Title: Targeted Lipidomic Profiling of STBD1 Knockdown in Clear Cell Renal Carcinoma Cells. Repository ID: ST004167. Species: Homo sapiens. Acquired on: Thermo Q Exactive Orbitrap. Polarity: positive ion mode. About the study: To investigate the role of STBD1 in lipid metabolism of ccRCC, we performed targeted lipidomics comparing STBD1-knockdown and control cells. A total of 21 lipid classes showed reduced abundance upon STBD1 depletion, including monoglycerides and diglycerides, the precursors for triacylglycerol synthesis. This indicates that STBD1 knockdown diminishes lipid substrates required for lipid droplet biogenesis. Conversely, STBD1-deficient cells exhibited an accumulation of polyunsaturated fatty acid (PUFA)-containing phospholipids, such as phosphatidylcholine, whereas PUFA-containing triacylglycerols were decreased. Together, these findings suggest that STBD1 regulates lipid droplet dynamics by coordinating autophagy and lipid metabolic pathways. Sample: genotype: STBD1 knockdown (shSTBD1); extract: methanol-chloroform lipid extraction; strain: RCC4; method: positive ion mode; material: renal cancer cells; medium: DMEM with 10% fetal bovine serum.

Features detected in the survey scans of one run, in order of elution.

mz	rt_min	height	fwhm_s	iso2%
498.9018	13.21	2.5e4	54	-
310.2360	13.21	2.4e4	53	-
641.6714	13.24	1.4e5	8	-
659.5592	13.24	5.0e4	13	-
634.5466	13.24	3.9e4	6	-
834.7186	13.24	3.6e4	11	-
280.8903	13.24	2.6e4	19	-
686.4400	13.26	4.7e4	56	-
697.5757	13.26	3.6e4	14	-
593.6716	13.29	8.1e4	8	-
850.6301	13.29	3.3e4	11	-
862.7115	13.32	3.9e5	6	16
840.7315	13.32	1.8e5	6	-
688.6010	13.32	1.7e5	6	-
1164.8362	13.32	6.1e4	6	-
1186.8181	13.32	5.3e4	6	-
694.6824	13.34	8.3e4	6	-
751.7657	13.34	6.7e4	6	-
884.7115	13.34	6.0e4	16	-
829.7185	13.34	3.4e4	13	-
849.6985	13.37	8.4e4	11	-
852.6698	13.40	4.2e5	7	19
894.6550	13.40	1.7e5	7	-
904.6831	13.40	1.5e5	7	21
662.5856	13.40	6.3e4	7	-
409.9317	13.40	5.0e4	39	-
818.8560	13.40	4.5e4	29	-
898.6658	13.40	4.5e4	7	-
828.6854	13.40	4.4e4	20	-
473.2656	13.40	4.3e4	33	-
858.6958	13.40	4.2e4	21	-
921.6745	13.40	3.4e4	7	-
897.6578	13.40	3.1e4	7	-
707.4926	13.40	2.6e4	22	-
932.7542	13.43	9.1e4	7	-
698.6436	13.43	2.6e4	10	-
396.9106	13.43	2.6e4	17	-
662.6460	13.46	1.7e5	8	-
536.5776	13.46	8.1e4	8	-
684.6278	13.48	4.8e5	8	-
691.7451	13.48	3.6e5	7	11
644.6354	13.48	1.6e5	8	17
668.6569	13.48	8.5e4	5	-
690.6383	13.48	8.4e4	7	-
842.6652	13.48	4.1e4	10	-
829.6892	13.51	8.5e4	8	-
618.6198	13.54	5.7e5	8	11
848.6968	13.54	5.2e5	8	17
636.6304	13.54	4.7e5	8	-
826.7150	13.54	2.8e5	7	-
811.7863	13.54	2.1e5	78	14
808.7043	13.54	1.4e5	7	-
958.7704	13.54	6.1e4	10	-
707.5940	13.54	5.7e4	7	-
737.7512	13.54	4.4e4	5	-
217.1050	13.54	3.4e4	30	-
855.6695	13.54	2.7e4	13	-
816.6499	13.57	8.3e4	10	-
688.6249	13.57	3.6e4	7	-
735.5709	13.57	3.4e4	20	-
812.6549	13.57	2.5e4	12	-
1002.7841	13.59	1.1e5	7	-
786.6391	13.59	1.0e5	12	-
1024.7661	13.59	8.1e4	7	-
640.6022	13.59	6.4e4	7	-
600.6094	13.59	5.5e4	7	-
808.6209	13.59	3.0e4	14	-
946.7276	13.59	2.7e4	22	-
984.7825	13.59	2.6e4	12	-
838.6311	13.59	2.5e4	7	-
856.7168	13.62	3.2e4	23	-
804.6857	13.65	4.6e4	25	-
536.5778	13.68	2.0e5	8	-
830.7000	13.71	1.0e5	30	-
621.5230	13.71	3.8e4	7	-
673.5751	13.73	4.7e5	8	10
663.5335	13.73	2.1e5	8	-
1230.1201	13.73	1.4e5	7	-
695.6822	13.73	1.3e5	7	-
715.5458	13.73	1.3e5	7	-
430.9142	13.73	6.1e4	145	-
705.5186	13.73	5.2e4	7	-
488.8728	13.73	3.2e4	129	-
631.5646	13.76	1.8e5	12	-
788.6540	13.76	6.1e4	12	-
689.5494	13.76	5.0e4	12	-
902.6848	13.76	2.8e4	23	-
810.6362	13.76	2.5e4	10	-
699.5908	13.79	1.9e5	8	-
988.6970	13.79	2.4e4	7	-
898.7269	13.82	3.9e5	23	20
845.8810	13.82	2.2e5	7	19
964.9016	13.82	1.9e5	8	-
664.6611	13.82	7.9e4	7	-
920.7089	13.82	6.7e4	15	-
686.6433	13.84	1.0e5	7	-
685.2044	13.84	2.8e4	51	-
850.7113	13.87	1.3e5	8	-
638.6450	13.90	2.3e5	7	-
660.6269	13.90	2.1e5	7	-
